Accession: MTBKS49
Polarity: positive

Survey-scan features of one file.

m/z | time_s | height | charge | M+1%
138.980 | 912 | 8.9e1 | - | -
703.290 | 912 | 7.7e1 | - | -
691.287 | 912 | 7.6e1 | - | -
145.956 | 912 | 4.2e1 | - | -
899.470 | 912 | 3.7e1 | - | -
883.498 | 912 | 1.4e2 | - | -
685.274 | 912 | 1.2e2 | - | -
505.235 | 912 | 7.4e1 | - | -
684.222 | 912 | 6.8e1 | - | -
399.169 | 912 | 5.5e1 | - | -
245.882 | 912 | 5.4e1 | - | -
838.545 | 912 | 5.2e1 | - | -
908.504 | 912 | 4.2e1 | - | -
735.283 | 912 | 4.2e1 | - | -
947.500 | 912 | 4.2e1 | - | -
139.988 | 912 | 4.2e1 | - | -
1209.512 | 912 | 3.7e1 | 1 | 84
854.560 | 912 | 3.6e1 | - | -
705.281 | 912 | 3.6e1 | - | -
901.439 | 912 | 3.5e1 | - | -
504.740 | 913 | 7.3e1 | - | -
605.238 | 913 | 7.0e1 | - | -
684.210 | 913 | 6.3e1 | - | -
629.484 | 913 | 4.6e1 | - | -
702.269 | 913 | 3.4e1 | - | -
639.272 | 913 | 1.3e2 | - | -
820.455 | 913 | 8.8e1 | - | -
826.553 | 913 | 7.3e1 | - | -
656.270 | 913 | 7.0e1 | - | -
101.010 | 913 | 5.8e1 | - | -
117.962 | 913 | 5.1e1 | - | -
951.558 | 913 | 4.7e1 | - | -
719.283 | 913 | 3.8e1 | - | -
537.406 | 914 | 5.4e1 | - | -
886.496 | 914 | 4.8e1 | - | -
533.367 | 914 | 4.6e1 | - | -
692.437 | 914 | 4.0e1 | - | -
692.283 | 914 | 3.5e1 | - | -
758.416 | 914 | 1.0e2 | - | -
989.526 | 914 | 9.8e1 | - | -
307.226 | 914 | 8.3e1 | - | -
520.388 | 914 | 6.1e1 | - | -
811.396 | 914 | 5.3e1 | - | -
868.571 | 914 | 4.0e1 | - | -
383.257 | 914 | 3.9e1 | - | -
265.109 | 914 | 3.6e1 | - | -
410.195 | 915 | 1.3e2 | 2 | 40
884.492 | 915 | 1.1e2 | - | -
469.280 | 915 | 1.1e2 | 1 | 36
503.355 | 915 | 9.5e1 | 1 | 36
719.419 | 915 | 8.2e1 | - | -
869.390 | 915 | 6.5e1 | - | -
349.130 | 915 | 5.7e1 | - | -
726.459 | 915 | 5.6e1 | - | -
556.378 | 915 | 5.4e1 | - | -
856.423 | 915 | 5.3e1 | - | -
884.982 | 915 | 4.9e1 | - | -
835.455 | 915 | 4.8e1 | - | -
593.508 | 915 | 4.7e1 | - | -
660.413 | 915 | 4.3e1 | - | -
295.122 | 915 | 3.8e1 | - | -
812.951 | 915 | 3.8e1 | - | -
760.445 | 915 | 3.7e1 | - | -
511.294 | 915 | 3.6e1 | - | -
789.938 | 915 | 1.4e2 | 1 | 72
663.410 | 915 | 1.3e2 | - | -
607.256 | 915 | 1.1e2 | - | -
771.483 | 915 | 1.0e2 | - | -
475.304 | 915 | 1.0e2 | - | -
640.272 | 915 | 9.7e1 | - | -
752.432 | 915 | 9.4e1 | - | -
517.379 | 915 | 9.3e1 | - | -
689.284 | 915 | 7.5e1 | - | -
616.421 | 915 | 6.8e1 | - | -
1213.541 | 915 | 6.7e1 | 1 | 74
545.387 | 915 | 6.7e1 | - | -
724.413 | 915 | 6.3e1 | - | -
101.508 | 915 | 6.1e1 | - | -
716.415 | 915 | 5.8e1 | - | -
864.555 | 915 | 5.0e1 | - | -
418.197 | 915 | 5.0e1 | - | -
773.388 | 915 | 4.9e1 | - | -
970.599 | 915 | 4.4e1 | - | -
493.310 | 915 | 3.4e1 | - | -
419.202 | 915 | 3.4e1 | - | -
868.403 | 915 | 3.4e1 | - | -
677.367 | 916 | 1.2e2 | - | -
643.272 | 916 | 1.1e2 | - | -
711.349 | 916 | 9.1e1 | - | -
790.931 | 916 | 9.0e1 | - | -
675.266 | 916 | 8.7e1 | - | -
531.369 | 916 | 8.2e1 | 1 | 42
608.262 | 916 | 7.9e1 | - | -
764.451 | 916 | 7.3e1 | - | -
848.531 | 916 | 6.9e1 | - | -
699.409 | 916 | 6.9e1 | - | -
618.425 | 916 | 6.8e1 | - | -
665.409 | 916 | 5.8e1 | - | -
629.474 | 916 | 4.6e1 | - | -
693.420 | 916 | 4.2e1 | - | -
712.416 | 916 | 4.2e1 | - | -
951.572 | 916 | 3.9e1 | - | -
707.268 | 916 | 3.4e1 | - | -
725.459 | 916 | 9.7e1 | - | -
735.398 | 916 | 8.9e1 | - | -
513.357 | 916 | 8.1e1 | - | -
820.469 | 916 | 8.0e1 | - | -
541.389 | 916 | 7.5e1 | - | -
887.395 | 916 | 7.3e1 | - | -
335.257 | 916 | 7.1e1 | - | -
646.412 | 916 | 6.3e1 | - | -
799.944 | 916 | 5.5e1 | - | -
556.368 | 916 | 5.2e1 | - | -
870.394 | 916 | 4.5e1 | - | -
707.440 | 916 | 4.0e1 | - | -
594.520 | 916 | 3.8e1 | - | -
391.284 | 916 | 3.7e1 | - | -
594.841 | 916 | 3.7e1 | - | -
766.482 | 916 | 3.6e1 | - | -
1186.548 | 916 | 3.6e1 | - | -
704.448 | 916 | 3.6e1 | - | -
866.566 | 916 | 3.5e1 | - | -
837.431 | 916 | 3.3e1 | - | -
609.271 | 917 | 1.4e2 | - | -
276.269 | 917 | 1.3e2 | 1 | 28
702.463 | 917 | 1.2e2 | - | -
715.404 | 917 | 1.1e2 | - | -
776.416 | 917 | 8.1e1 | - | -
593.850 | 917 | 6.8e1 | - | -
410.693 | 917 | 5.4e1 | - | -
720.426 | 917 | 4.7e1 | - | -
543.371 | 917 | 4.3e1 | - | -
880.566 | 917 | 4.2e1 | - | -
505.233 | 917 | 3.9e1 | - | -
659.274 | 917 | 1.3e2 | 1 | 44
615.262 | 917 | 5.2e1 | - | -
634.428 | 917 | 3.8e1 | - | -
649.417 | 917 | 3.8e1 | - | -
775.424 | 918 | 1.3e2 | - | -
751.388 | 918 | 9.0e1 | - | -
883.509 | 918 | 7.6e1 | - | -
718.403 | 918 | 6.7e1 | - | -
753.426 | 918 | 5.9e1 | - | -
695.355 | 918 | 5.9e1 | - | -
1185.556 | 918 | 4.8e1 | - | -
688.260 | 918 | 4.8e1 | - | -
573.383 | 918 | 4.5e1 | - | -
317.210 | 918 | 3.7e1 | - | -
823.527 | 918 | 7.8e1 | - | -
307.228 | 918 | 6.9e1 | - | -
850.559 | 918 | 4.7e1 | - | -
720.442 | 918 | 4.1e1 | - | -
634.415 | 918 | 3.7e1 | - | -
700.421 | 918 | 3.6e1 | 1 | 70
270.281 | 918 | 3.6e1 | - | -
607.264 | 919 | 9.0e1 | - | -
685.239 | 919 | 6.1e1 | - | -
726.448 | 919 | 5.5e1 | - | -
828.506 | 919 | 9.6e1 | - | -
610.277 | 919 | 8.4e1 | - | -
518.380 | 919 | 4.1e1 | - | -
146.980 | 919 | 3.9e1 | - | -
611.286 | 920 | 1.2e2 | 1 | 45
719.422 | 920 | 1.0e2 | - | -
814.466 | 920 | 3.7e1 | - | -
143.960 | 920 | 7.3e1 | - | -
656.278 | 920 | 5.8e1 | - | -
557.387 | 920 | 3.8e1 | - | -
697.390 | 920 | 3.4e1 | - | -
759.434 | 921 | 1.1e2 | 1 | 48
644.269 | 921 | 4.3e1 | - | -
401.201 | 921 | 9.1e1 | 2 | 52
654.271 | 921 | 8.0e1 | - | -
687.254 | 921 | 7.1e1 | - | -
597.417 | 921 | 6.5e1 | - | -
830.503 | 921 | 6.1e1 | - | -
1000.620 | 921 | 5.9e1 | - | -
402.197 | 921 | 5.2e1 | 2 | 63
539.374 | 921 | 4.3e1 | - | -
245.879 | 921 | 4.0e1 | - | -
557.378 | 921 | 3.6e1 | - | -
145.955 | 921 | 3.4e1 | - | -
1005.576 | 922 | 9.7e1 | 1 | 55
854.561 | 922 | 5.6e1 | - | -
426.209 | 922 | 4.3e1 | - | -
849.423 | 922 | 3.3e1 | - | -
615.420 | 922 | 8.0e1 | - | -
713.367 | 922 | 5.2e1 | - | -
806.957 | 922 | 3.5e1 | - | -
470.290 | 922 | 3.4e1 | - | -
927.254 | 922 | 3.4e1 | - | -
727.478 | 923 | 9.8e1 | 1 | 70
749.412 | 923 | 8.8e1 | 1 | 57
709.392 | 923 | 8.2e1 | - | -
793.451 | 923 | 6.9e1 | - | -
685.216 | 923 | 6.4e1 | - | -
184.986 | 923 | 5.7e1 | - | -
769.493 | 923 | 5.5e1 | - | -
894.567 | 923 | 5.5e1 | - | -
985.581 | 923 | 5.2e1 | - | -
738.425 | 923 | 5.0e1 | - | -
671.270 | 923 | 4.9e1 | - | -
704.424 | 923 | 3.7e1 | - | -
469.279 | 923 | 8.9e1 | - | -
425.210 | 923 | 6.8e1 | 2 | 56
893.575 | 923 | 6.7e1 | - | -
719.408 | 923 | 5.9e1 | - | -
381.157 | 923 | 5.7e1 | - | -
871.391 | 923 | 4.7e1 | - | -
565.424 | 923 | 4.4e1 | - | -
814.539 | 923 | 4.2e1 | - | -
750.427 | 923 | 4.0e1 | - | -
625.446 | 924 | 1.3e2 | - | -
808.543 | 924 | 9.4e1 | - | -
790.444 | 924 | 8.9e1 | - | -
797.514 | 924 | 7.7e1 | - | -
825.544 | 924 | 7.1e1 | - | -
836.539 | 924 | 4.4e1 | - | -
899.424 | 924 | 4.2e1 | - | -
842.445 | 924 | 4.1e1 | - | -
980.606 | 924 | 3.7e1 | - | -
718.416 | 924 | 3.7e1 | - | -
843.468 | 924 | 6.7e1 | - | -
819.466 | 924 | 6.6e1 | - | -
262.253 | 924 | 5.8e1 | - | -
754.459 | 924 | 5.7e1 | - | -
715.211 | 924 | 5.5e1 | - | -
631.454 | 924 | 5.4e1 | 1 | 56
431.217 | 924 | 3.8e1 | - | -
642.517 | 924 | 3.5e1 | - | -
598.413 | 924 | 3.4e1 | - | -
139.991 | 924 | 3.3e1 | - | -
813.526 | 925 | 7.4e1 | - | -
335.257 | 925 | 3.6e1 | - | -
626.447 | 925 | 6.0e1 | - | -
643.471 | 926 | 6.3e1 | 1 | 48
391.287 | 926 | 5.7e1 | - | -
807.534 | 926 | 5.3e1 | - | -
627.452 | 926 | 5.2e1 | - | -
753.270 | 926 | 4.7e1 | - | -
769.505 | 926 | 3.4e1 | - | -
746.461 | 926 | 1.1e2 | 1 | 39
245.882 | 926 | 4.7e1 | - | -
762.483 | 927 | 1.0e2 | 1 | 37
543.402 | 927 | 8.9e1 | 1 | 52
767.486 | 927 | 6.4e1 | - | -
711.351 | 927 | 6.3e1 | - | -
184.988 | 927 | 5.5e1 | - | -
475.309 | 927 | 4.9e1 | - | -
686.207 | 927 | 4.8e1 | - | -
753.285 | 927 | 3.9e1 | - | -
636.263 | 927 | 3.3e1 | - | -
757.417 | 927 | 9.8e1 | 1 | 50
861.537 | 927 | 6.5e1 | 1 | 55
483.258 | 927 | 5.5e1 | - | -
844.482 | 927 | 3.7e1 | - | -
867.391 | 927 | 3.4e1 | - | -
791.425 | 928 | 7.5e1 | - | -
272.278 | 928 | 6.7e1 | - | -
561.410 | 928 | 5.2e1 | - | -
117.962 | 928 | 4.1e1 | - | -
139.988 | 928 | 3.4e1 | - | -
715.202 | 929 | 5.1e1 | - | -
638.281 | 929 | 5.0e1 | - | -
409.204 | 929 | 4.6e1 | - | -
737.436 | 929 | 3.9e1 | - | -
501.359 | 929 | 3.9e1 | - | -
284.913 | 929 | 3.6e1 | - | -
779.510 | 929 | 1.2e2 | - | -
798.532 | 929 | 9.2e1 | - | -
821.499 | 929 | 9.1e1 | - | -
677.360 | 929 | 6.4e1 | - | -
767.497 | 929 | 5.6e1 | - | -
685.266 | 930 | 1.3e2 | - | -
802.482 | 930 | 9.2e1 | - | -
969.572 | 930 | 3.6e1 | - | -
144.983 | 931 | 7.6e1 | - | -
788.536 | 931 | 3.3e1 | - | -
343.226 | 932 | 7.1e1 | - | -
111.519 | 932 | 3.9e1 | - | -
391.283 | 932 | 5.4e1 | - | -
349.202 | 932 | 3.9e1 | - | -
467.282 | 933 | 5.8e1 | - | -
812.548 | 933 | 5.7e1 | - | -
638.268 | 933 | 4.3e1 | - | -
359.227 | 933 | 3.9e1 | - | -
666.409 | 933 | 3.8e1 | - | -
605.474 | 933 | 3.8e1 | - | -
667.424 | 933 | 3.3e1 | - | -
382.247 | 933 | 8.2e1 | - | -
452.289 | 933 | 5.6e1 | - | -
415.248 | 933 | 5.6e1 | - | -
182.965 | 933 | 5.0e1 | - | -
267.159 | 933 | 3.9e1 | - | -
689.406 | 933 | 3.9e1 | - | -
667.408 | 933 | 3.7e1 | - | -
654.275 | 933 | 3.6e1 | - | -
497.296 | 933 | 3.4e1 | - | -
634.426 | 934 | 1.1e2 | 1 | 47
399.253 | 934 | 1.0e2 | 1 | 34
316.202 | 934 | 9.9e1 | - | -
343.221 | 934 | 8.4e1 | - | -
177.055 | 934 | 6.7e1 | - | -
436.299 | 934 | 6.0e1 | - | -
673.429 | 934 | 3.8e1 | - | -
381.244 | 934 | 1.4e2 | - | -
649.409 | 934 | 1.3e2 | 1 | 53
315.194 | 934 | 6.4e1 | - | -
786.495 | 934 | 6.0e1 | - | -
520.355 | 934 | 5.1e1 | - | -
436.295 | 934 | 4.8e1 | - | -
474.308 | 934 | 4.7e1 | - | -
333.203 | 934 | 4.4e1 | - | -
197.120 | 934 | 3.9e1 | - | -
588.448 | 934 | 3.7e1 | - | -
673.296 | 934 | 3.7e1 | - | -
434.278 | 934 | 3.6e1 | - | -
425.267 | 934 | 3.5e1 | - | -
987.570 | 934 | 3.5e1 | - | -
816.507 | 935 | 1.3e2 | - | -
221.154 | 935 | 6.4e1 | - | -
631.409 | 935 | 6.1e1 | - | -
467.272 | 935 | 5.4e1 | - | -
434.285 | 935 | 4.5e1 | - | -
289.178 | 935 | 4.4e1 | - | -
354.333 | 935 | 4.3e1 | - | -
341.212 | 935 | 4.0e1 | - | -
648.400 | 935 | 3.8e1 | - | -
688.414 | 935 | 3.5e1 | - | -
810.532 | 935 | 1.1e2 | 1 | 56
291.193 | 935 | 7.2e1 | 1 | 28
829.496 | 935 | 7.0e1 | - | -
384.264 | 935 | 6.9e1 | - | -
587.460 | 935 | 6.5e1 | - | -
581.411 | 935 | 6.3e1 | - | -
753.283 | 935 | 5.1e1 | - | -
951.571 | 935 | 4.3e1 | - | -
431.227 | 935 | 3.7e1 | - | -
398.251 | 935 | 3.7e1 | - | -
407.257 | 936 | 3.6e1 | - | -
105.956 | 936 | 3.3e1 | - | -
847.518 | 936 | 7.7e1 | - | -
149.024 | 936 | 7.5e1 | - | -
625.445 | 936 | 7.2e1 | - | -
367.260 | 936 | 3.5e1 | - | -
665.409 | 937 | 6.5e1 | - | -
824.546 | 937 | 4.9e1 | - | -
338.337 | 937 | 4.5e1 | - | -
625.453 | 937 | 7.1e1 | - | -
338.343 | 937 | 5.0e1 | - | -
686.200 | 937 | 4.5e1 | - | -
848.533 | 937 | 4.2e1 | - | -
582.415 | 937 | 3.9e1 | - | -
643.466 | 938 | 7.9e1 | - | -
986.572 | 938 | 7.8e1 | - | -
831.506 | 938 | 6.5e1 | - | -
836.528 | 938 | 3.8e1 | - | -
784.472 | 938 | 3.4e1 | - | -
980.620 | 939 | 7.0e1 | - | -
985.569 | 939 | 1.2e2 | - | -
723.338 | 939 | 1.0e2 | - | -
623.275 | 939 | 7.6e1 | - | -
647.409 | 939 | 7.0e1 | - | -
243.886 | 939 | 6.9e1 | - | -
718.420 | 939 | 5.6e1 | - | -
701.290 | 939 | 5.4e1 | - | -
229.139 | 939 | 3.3e1 | - | -
735.387 | 940 | 8.9e1 | 1 | 40
969.579 | 940 | 8.2e1 | - | -
842.564 | 940 | 7.7e1 | - | -
787.513 | 940 | 7.1e1 | - | -
786.483 | 940 | 7.0e1 | - | -
764.472 | 940 | 6.4e1 | - | -
763.495 | 940 | 6.1e1 | 1 | 78
783.480 | 940 | 5.9e1 | - | -
623.393 | 940 | 3.6e1 | - | -
735.277 | 940 | 3.4e1 | - | -
745.490 | 940 | 1.3e2 | 1 | 58
684.211 | 940 | 1.0e2 | - | -
584.435 | 940 | 7.7e1 | - | -
636.284 | 940 | 6.8e1 | - | -
988.626 | 940 | 6.5e1 | - | -
994.589 | 940 | 6.3e1 | 1 | 56
690.402 | 940 | 4.3e1 | - | -
692.270 | 940 | 3.7e1 | - | -
717.419 | 941 | 1.1e2 | - | -
667.275 | 941 | 7.6e1 | - | -
701.278 | 941 | 7.3e1 | - | -
691.275 | 941 | 7.2e1 | - | -
783.467 | 941 | 6.0e1 | - | -
729.365 | 941 | 6.0e1 | - | -
788.517 | 941 | 5.9e1 | - | -
515.374 | 941 | 5.6e1 | 1 | 40
989.611 | 941 | 5.0e1 | - | -
733.276 | 941 | 4.2e1 | - | -
777.451 | 941 | 3.8e1 | - | -
733.397 | 941 | 4.8e1 | - | -
505.374 | 942 | 4.4e1 | - | -
993.573 | 942 | 1.3e2 | 1 | 50
796.523 | 942 | 9.4e1 | - | -
